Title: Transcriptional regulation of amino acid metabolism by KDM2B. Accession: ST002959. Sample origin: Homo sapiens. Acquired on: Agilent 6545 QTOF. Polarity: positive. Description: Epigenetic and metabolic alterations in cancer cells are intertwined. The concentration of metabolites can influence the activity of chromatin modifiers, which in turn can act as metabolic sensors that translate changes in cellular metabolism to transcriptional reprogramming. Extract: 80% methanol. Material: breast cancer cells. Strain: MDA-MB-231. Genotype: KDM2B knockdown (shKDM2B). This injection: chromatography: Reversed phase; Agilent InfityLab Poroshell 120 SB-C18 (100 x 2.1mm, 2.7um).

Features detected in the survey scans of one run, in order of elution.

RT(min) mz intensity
18.60 84.960 9.2e5
18.63 138.983 2.6e5
18.64 120.979 1.1e6
18.66 177.980 7.1e5
18.66 114.066 2.4e5
18.66 123.983 1.4e5
18.67 94.065 3.1e5
18.68 195.018 1.9e5
18.71 172.979 8.9e5
18.72 174.975 5.3e5
18.72 201.006 2.7e5
18.73 168.980 7.6e5
18.73 130.987 3.6e5
18.74 294.942 2.2e5
18.75 262.916 2.4e5
18.78 121.987 3.3e5
18.82 117.102 2.6e5
18.84 113.000 2.0e5
18.85 131.961 3.4e5
18.85 141.050 2.7e5
18.87 128.980 2.7e5
18.89 131.154 5.7e5
18.89 218.165 1.5e5
18.91 126.981 5.3e5
18.92 143.154 3.0e5
18.93 171.979 3.4e5
18.97 205.987 7.2e5
18.99 399.129 1.7e5
19.00 117.139 2.5e5
19.00 398.878 1.5e5
19.02 139.054 4.4e5
19.04 161.998 1.9e5
19.06 191.154 8.8e5
19.07 160.990 6.1e5
19.07 239.992 1.6e5
19.09 192.008 8.1e5
19.10 177.138 5.5e5
19.11 98.985 1.4e6
19.17 608.935 1.5e5
19.21 145.170 2.1e5
19.21 310.914 1.5e5
19.22 125.039 5.4e5
19.23 194.117 4.0e5
19.24 123.055 1.2e6
19.25 136.061 3.9e5
19.28 592.941 2.4e5
19.29 232.180 7.0e5
19.30 182.023 1.1e6
19.33 153.034 3.0e5
19.33 295.927 2.7e5
19.39 185.974 4.7e5
19.48 465.377 1.8e5
19.53 205.003 3.9e5
19.53 197.006 3.5e5
19.53 606.918 1.4e5
19.58 114.066 3.4e5
19.60 294.919 6.4e5
19.65 149.997 4.2e5
19.67 194.007 5.8e5
19.67 172.032 4.2e5
19.68 119.987 2.7e5
19.68 187.971 1.6e5
19.77 171.033 4.5e5
19.79 309.906 1.9e5
19.84 168.008 3.7e5
19.99 271.909 1.4e5
20.01 131.950 1.8e5
20.02 161.981 7.2e5
20.04 145.990 2.5e5
20.06 308.898 2.6e5
20.09 280.903 2.4e5
20.23 113.035 1.5e5
20.28 91.039 2.0e5
20.45 119.987 1.4e5
20.54 162.969 2.1e5
20.56 145.049 3.9e5
20.59 179.991 1.8e5
20.79 113.060 1.4e5
20.84 128.951 1.5e5
21.02 184.985 3.6e5
21.02 182.984 1.5e5
21.14 114.066 2.7e5
21.21 190.987 1.8e5
21.38 436.433 2.1e5
21.47 145.990 1.5e5
21.56 113.035 1.4e5
21.62 114.091 2.4e5
21.72 114.066 2.3e5
21.84 172.977 1.1e6
21.95 114.066 2.4e5
22.79 114.091 2.7e5
23.23 113.060 1.4e5
24.46 87.044 1.4e5
24.50 136.953 3.3e5
24.94 136.953 3.2e5
25.12 113.035 1.3e5
25.48 136.989 3.4e5
25.80 136.989 3.5e5
25.92 113.060 1.4e5
26.02 136.989 3.3e5
26.46 136.989 3.2e5
26.52 136.953 3.0e5
26.81 136.989 3.2e5
26.94 136.989 3.4e5
27.00 136.953 3.0e5
27.31 136.989 3.1e5
27.99 136.989 3.1e5
28.97 136.953 3.1e5
29.09 136.989 3.4e5
29.17 149.012 2.4e5
29.51 149.012 2.2e5
29.67 136.989 3.3e5
29.85 148.976 2.0e5
